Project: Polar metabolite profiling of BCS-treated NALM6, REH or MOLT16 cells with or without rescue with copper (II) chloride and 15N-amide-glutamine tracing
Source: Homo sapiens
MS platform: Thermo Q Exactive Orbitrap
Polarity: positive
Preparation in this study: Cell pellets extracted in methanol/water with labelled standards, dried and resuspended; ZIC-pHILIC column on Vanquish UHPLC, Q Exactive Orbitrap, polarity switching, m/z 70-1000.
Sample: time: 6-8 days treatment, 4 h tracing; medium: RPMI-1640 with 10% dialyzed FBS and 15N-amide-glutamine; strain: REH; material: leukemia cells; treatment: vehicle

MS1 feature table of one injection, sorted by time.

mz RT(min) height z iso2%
200.030 11.35 2.1e5 - -
316.065 11.35 2.0e5 - -
744.080 11.35 1.0e5 - -
447.018 11.38 2.8e5 - -
181.025 11.38 1.9e5 - -
441.079 11.38 1.4e5 - -
272.076 11.38 8.2e4 - -
119.090 11.38 7.7e4 - -
269.037 11.40 3.4e5 - -
363.066 11.40 3.3e5 - -
308.060 11.40 2.0e5 - -
211.035 11.40 2.0e5 - -
362.118 11.40 1.5e5 - -
199.035 11.40 1.5e5 - -
394.107 11.40 1.3e5 - -
356.081 11.40 1.1e5 - -
377.165 11.40 1.1e5 - -
504.112 11.40 1.1e5 - -
382.108 11.40 1.1e5 - -
251.068 11.40 9.9e4 - -
375.052 11.40 8.7e4 - -
172.061 11.40 8.3e4 - -
289.054 11.40 7.9e4 - -
353.090 11.40 7.5e4 - -
375.113 11.42 5.3e5 - -
391.043 11.42 4.9e5 1 -
462.992 11.42 1.4e5 - -
377.107 11.42 1.2e5 - -
205.082 11.42 9.7e4 - -
229.199 11.42 9.3e4 - -
330.042 11.42 9.1e4 - -
461.015 11.42 7.6e4 - -
365.069 11.45 3.8e5 - -
360.112 11.45 3.1e5 - -
307.065 11.45 2.1e5 - -
395.998 11.45 1.6e5 - -
262.055 11.45 1.1e5 - -
381.042 11.47 1.0e5 - -
243.050 11.47 9.4e4 - -
342.081 11.47 8.2e4 - -
462.087 11.47 7.5e4 - -
692.100 11.47 7.5e4 - -
343.052 11.50 4.0e5 - -
495.110 11.50 2.0e5 - -
329.045 11.50 2.0e5 - -
202.035 11.50 1.8e5 - -
363.150 11.50 1.4e5 - -
631.168 11.50 1.1e5 - -
477.099 11.50 1.1e5 - -
290.145 11.50 8.4e4 - -
265.111 11.50 7.6e4 - -
242.641 11.52 7.4e5 2 -
350.154 11.52 6.9e5 1 -
207.061 11.52 5.9e5 - -
470.113 11.52 1.9e5 - -
163.072 11.52 9.4e4 - -
484.276 11.52 9.0e4 - -
318.091 11.52 7.6e4 - -
330.028 11.55 2.5e5 - -
187.001 11.55 1.3e5 - -
446.034 11.55 1.2e5 - -
183.040 11.55 9.4e4 - -
126.019 11.55 9.3e4 - -
189.051 11.57 7.3e5 - -
181.009 11.57 5.5e5 - -
252.993 11.57 4.3e5 - -
361.086 11.57 3.3e5 - -
482.997 11.57 1.5e5 - -
388.086 11.57 8.4e4 - -
229.045 11.60 9.1e5 1 -
645.129 11.60 4.1e5 1 -
451.119 11.60 3.6e5 1 -
251.027 11.60 1.4e5 - -
267.118 11.60 9.9e4 - -
475.068 11.60 9.0e4 - -
408.006 11.60 8.4e4 - -
301.052 11.60 8.0e4 - -
303.031 11.60 7.9e4 - -
425.083 11.62 1.5e5 - -
513.120 11.62 1.2e5 - -
507.091 11.62 8.8e4 - -
246.001 11.65 6.8e5 - -
271.053 11.65 1.7e5 - -
334.984 11.65 1.2e5 - -
410.092 11.65 1.1e5 - -
512.047 11.65 8.9e4 - -
519.104 11.65 8.1e4 - -
395.109 11.67 1.1e5 - -
274.103 11.67 9.0e4 - -
236.124 11.70 9.7e5 1 -
340.079 11.70 1.9e5 - -
474.085 11.70 1.8e5 - -
261.036 11.70 1.6e5 - -
469.129 11.72 2.1e5 - -
290.097 11.72 1.2e5 - -
333.042 11.72 1.1e5 - -
346.087 11.75 5.5e5 1 -
405.074 11.75 1.7e5 - -
275.050 11.75 1.6e5 - -
274.066 11.75 1.2e5 - -
449.034 11.75 9.9e4 - -
160.134 11.75 8.2e4 - -
386.080 11.77 4.3e5 - -
174.998 11.77 3.4e5 - -
336.092 11.77 2.3e5 - -
302.097 11.77 2.3e5 - -
337.000 11.77 1.8e5 - -
255.008 11.77 1.7e5 - -
444.078 11.77 1.6e5 - -
268.066 11.77 1.5e5 - -
742.003 11.77 1.4e5 - -
740.008 11.77 1.3e5 - -
437.104 11.77 8.4e4 - -
254.086 11.77 7.6e4 - -
383.092 11.80 5.5e5 1 -
162.040 11.80 3.0e5 - -
320.107 11.80 2.8e5 - -
191.038 11.80 2.6e5 - -
598.000 11.80 2.6e5 1 -
211.019 11.80 2.4e5 - -
129.018 11.80 2.2e5 - -
467.114 11.80 1.5e5 - -
445.038 11.80 1.4e5 - -
616.159 11.80 1.1e5 - -
332.044 11.80 1.1e5 - -
443.093 11.80 1.1e5 - -
434.091 11.80 1.0e5 - -
446.092 11.80 9.9e4 - -
406.097 11.80 9.6e4 - -
467.008 11.80 9.5e4 - -
448.050 11.80 9.4e4 - -
410.139 11.80 7.5e4 - -
613.155 11.82 9.1e5 1 -
233.027 11.82 3.8e5 - -
348.075 11.82 3.2e5 1 -
238.038 11.82 2.4e5 - -
172.024 11.82 2.2e5 - -
240.050 11.82 1.9e5 - -
537.039 11.82 1.4e5 - -
193.009 11.82 1.1e5 - -
462.055 11.82 8.9e4 - -
179.045 11.82 7.9e4 - -
319.076 11.84 4.7e5 1 -
261.071 11.84 1.8e5 - -
450.087 11.84 1.0e5 - -
635.139 11.84 9.6e4 - -
266.026 11.84 8.8e4 - -
142.123 11.84 7.5e4 - -
244.045 11.87 7.4e5 1 -
147.029 11.87 7.1e5 - -
619.163 11.87 6.0e5 1 11
443.051 11.87 4.5e5 1 -
220.093 11.87 3.7e5 - -
319.065 11.87 3.0e5 - -
360.052 11.87 2.6e5 - -
323.045 11.87 1.5e5 - -
200.041 11.87 1.4e5 - -
355.097 11.87 1.4e5 - -
226.035 11.87 1.3e5 - -
289.102 11.87 1.2e5 - -
194.030 11.87 1.0e5 - -
697.049 11.87 9.2e4 - -
487.028 11.87 8.9e4 - -
136.040 11.87 8.7e4 - -
263.050 11.87 8.4e4 - -
330.044 11.87 8.2e4 - -
130.159 11.87 7.5e4 - -
348.055 11.89 5.0e5 1 -
465.033 11.89 2.7e5 1 -
165.051 11.89 1.7e5 - -
172.061 11.89 9.8e4 - -
82.014 11.92 2.0e5 - -
269.037 11.92 1.7e5 - -
197.023 11.92 1.5e5 - -
593.080 11.92 1.4e5 - -
196.026 11.92 1.0e5 - -
180.080 11.92 9.9e4 - -
590.089 11.92 9.6e4 - -
315.067 11.92 9.4e4 - -
360.032 11.92 9.3e4 - -
164.067 11.94 9.3e5 1 14
236.051 11.94 3.1e5 - -
259.092 11.94 1.7e5 - -
213.036 11.94 1.6e5 - -
115.039 11.94 1.3e5 - -
274.040 11.94 1.1e5 - -
457.303 11.94 9.9e4 - -
211.003 11.94 8.7e4 - -
344.990 11.94 8.0e4 - -
144.066 11.97 7.9e5 1 -
277.102 11.97 5.1e5 - -
164.103 11.97 3.4e5 - -
344.058 11.97 2.4e5 - -
404.021 11.97 1.7e5 - -
203.151 11.97 1.4e5 - -
411.123 11.97 1.3e5 - -
506.078 11.97 1.3e5 - -
338.341 11.97 9.3e4 - -
171.077 11.97 7.7e4 - -
265.066 11.99 1.4e5 - -
618.195 11.99 1.0e5 - -
353.090 11.99 8.2e4 - -
505.081 11.99 7.6e4 - -
207.109 11.99 7.5e4 - -
454.096 12.02 1.2e5 - -
263.087 12.04 7.0e5 1 -
190.119 12.04 2.1e5 - -
746.096 12.04 1.2e5 - -
117.114 12.04 9.7e4 - -
164.080 12.04 9.7e4 - -
249.071 12.07 5.6e5 - -
245.076 12.07 3.5e5 - -
162.083 12.07 8.4e4 - -
410.072 12.09 9.7e4 - -
428.082 12.12 2.0e5 - -
180.079 12.12 1.0e5 - -
180.095 12.12 9.8e4 - -
143.155 12.12 8.2e4 - -
176.103 12.14 3.8e5 - -
717.977 12.14 2.0e5 1 -
618.070 12.14 1.1e5 - -
617.945 12.14 1.1e5 - -
475.082 12.17 1.7e5 - -
739.960 12.17 9.6e4 - -
128.144 12.17 8.4e4 - -
119.090 12.17 8.3e4 - -
502.003 12.19 8.4e5 - -
506.943 12.19 4.6e5 - -
547.973 12.19 4.4e5 - -
447.022 12.19 2.1e5 - -
284.059 12.19 2.0e5 - -
613.122 12.19 2.0e5 1 -
523.972 12.19 1.9e5 - -
97.029 12.19 1.4e5 - -
525.953 12.19 1.3e5 - -
97.027 12.19 1.3e5 - -
529.938 12.19 1.3e5 - -
992.908 12.19 1.2e5 - -
566.977 12.19 1.1e5 - -
570.950 12.19 9.6e4 - -
991.911 12.19 7.5e4 - -
524.970 12.22 5.5e5 1 15
444.031 12.22 1.9e5 - -
505.095 12.22 1.0e5 - -
564.945 12.22 8.2e4 - -
320.060 12.24 7.2e5 1 -
184.108 12.24 2.3e5 - -
337.076 12.24 2.2e5 - -
398.091 12.24 1.4e5 - -
333.093 12.24 1.3e5 - -
529.924 12.24 1.3e5 - -
565.995 12.24 9.2e4 - -
384.076 12.29 5.0e5 - -
417.969 12.29 2.6e5 - -
243.026 12.29 1.4e5 - -
401.102 12.32 1.6e5 - -
389.032 12.32 1.3e5 - -
310.008 12.32 1.3e5 - -
439.938 12.32 1.3e5 - -
176.995 12.32 1.0e5 - -
337.134 12.32 1.0e5 - -
305.060 12.32 9.7e4 - -
292.981 12.32 9.2e4 - -
225.016 12.32 8.7e4 - -
699.965 12.32 7.6e4 - -
297.056 12.34 3.6e5 1 15
245.040 12.34 1.4e5 - -
308.079 12.34 8.2e4 - -
127.039 12.34 7.9e4 - -
256.030 12.37 2.3e5 - -
322.991 12.39 6.4e5 - -
301.065 12.39 9.2e4 - -
341.002 12.42 4.6e5 - -
362.984 12.42 2.1e5 - -
236.998 12.42 9.5e4 - -
609.076 12.42 8.5e4 - -
362.082 12.44 3.6e5 1 -
396.076 12.44 1.7e5 - -
384.966 12.44 8.4e4 - -
507.055 12.44 7.8e4 - -
461.103 12.47 1.5e5 - -
371.012 12.47 7.6e4 - -
483.992 12.49 5.6e5 - -
507.955 12.52 7.5e5 1 12
484.989 12.52 6.2e5 - -
505.960 12.52 2.5e5 - -
353.002 12.52 8.7e4 - -
506.958 12.54 3.1e5 - -
548.986 12.54 9.3e4 - -
406.097 12.54 8.3e4 - -
640.043 12.59 1.3e5 - -
286.979 12.59 7.9e4 - -
706.078 12.59 7.6e4 - -
378.065 12.62 2.1e5 - -
266.050 12.62 1.7e5 - -
621.690 12.62 1.5e5 - -
249.024 12.62 1.0e5 - -
361.039 12.64 3.3e5 - -
248.040 12.64 3.1e5 - -
507.110 12.64 1.4e5 - -
271.005 12.64 1.3e5 - -
307.088 12.64 1.3e5 - -
342.042 12.64 1.2e5 - -
493.094 12.64 1.0e5 - -
306.092 12.67 7.7e5 1 -
328.074 12.67 5.9e5 - -
383.021 12.67 2.8e5 - -
263.087 12.67 2.6e5 - -
344.048 12.67 1.2e5 - -
400.087 12.67 1.1e5 - -
329.071 12.67 9.4e4 - -
280.113 12.67 8.8e4 - -
189.160 12.69 3.7e5 - -
403.060 12.69 1.6e5 - -
392.081 12.69 1.2e5 - -
425.043 12.69 1.1e5 - -
320.000 12.69 9.8e4 - -
710.074 12.72 4.9e5 - -
709.788 12.72 3.9e5 - -
710.217 12.72 3.9e5 - -
710.360 12.72 2.8e5 - -
828.588 12.72 2.0e5 - -
621.190 12.72 1.8e5 - -
362.036 12.72 1.6e5 - -
827.753 12.72 1.4e5 3 -
710.646 12.72 1.3e5 - -
994.305 12.72 1.0e5 - -
359.057 12.74 2.6e5 - -
827.921 12.74 2.6e5 2 -
993.905 12.74 1.9e5 - -
709.644 12.74 1.6e5 - -
994.105 12.74 1.6e5 - -
345.049 12.74 1.1e5 - -
483.973 12.74 8.2e4 - -
259.938 12.74 8.0e4 - -
176.140 12.74 7.5e4 - -
243.965 12.77 6.8e5 1 -
402.086 12.77 4.0e5 1 -
993.504 12.77 2.3e5 - -
284.991 12.77 1.7e5 - -
302.242 12.77 1.4e5 - -
304.023 12.77 1.2e5 - -
993.103 12.77 9.2e4 - -
407.984 12.77 8.1e4 - -
424.101 12.79 6.3e5 1 -
407.042 12.79 3.8e5 1 -
993.705 12.79 2.5e5 - -
621.566 12.79 1.7e5 - -
464.940 12.79 1.3e5 - -
343.026 12.79 8.9e4 - -
709.931 12.82 4.6e5 - -
480.098 12.82 3.6e5 1 -
828.255 12.82 3.0e5 - -
485.053 12.82 1.8e5 - -
463.071 12.82 1.2e5 - -
333.092 12.85 4.8e5 1 -
710.503 12.85 2.0e5 - -
115.087 12.87 1.8e5 - -
993.303 12.87 1.7e5 - -
369.248 12.87 1.6e5 1 -
321.044 12.87 1.3e5 - -
116.071 12.90 6.7e5 1 -
334.076 12.90 5.9e5 1 -
406.058 12.92 1.9e5 - -
621.816 12.92 8.8e4 - -
377.081 12.97 9.0e4 - -
621.065 13.00 7.5e4 - -
536.008 13.02 1.3e5 - -
184.944 13.02 1.1e5 - -
446.094 13.02 9.5e4 - -
180.972 13.05 9.4e4 - -
162.962 13.07 2.2e5 - -
253.103 13.10 4.8e5 1 -
339.054 13.12 1.1e5 - -
565.984 13.17 9.1e4 - -
523.999 13.20 6.4e5 1 17
548.959 13.20 3.0e5 1 25
589.984 13.20 2.5e5 1 -
621.315 13.20 2.3e5 - -
545.966 13.20 2.0e5 1 49
421.108 13.20 1.4e5 - -
586.993 13.20 1.4e5 1 24
171.029 13.20 8.7e4 - -
466.118 13.20 8.5e4 - -
327.033 13.20 7.8e4 - -
345.044 13.22 6.2e5 1 -
621.440 13.22 2.2e5 - -
482.114 13.22 1.6e5 - -
566.967 13.22 1.6e5 - -
386.071 13.22 1.5e5 - -
317.049 13.22 1.1e5 - -
599.065 13.22 1.0e5 - -
358.076 13.22 7.8e4 - -
542.137 13.22 7.8e4 - -
401.010 13.25 6.5e5 1 7
278.134 13.25 1.3e5 - -
570.937 13.25 9.2e4 - -
155.048 13.25 8.2e4 - -
407.019 13.27 1.6e5 - -
347.071 13.30 8.0e5 1 -
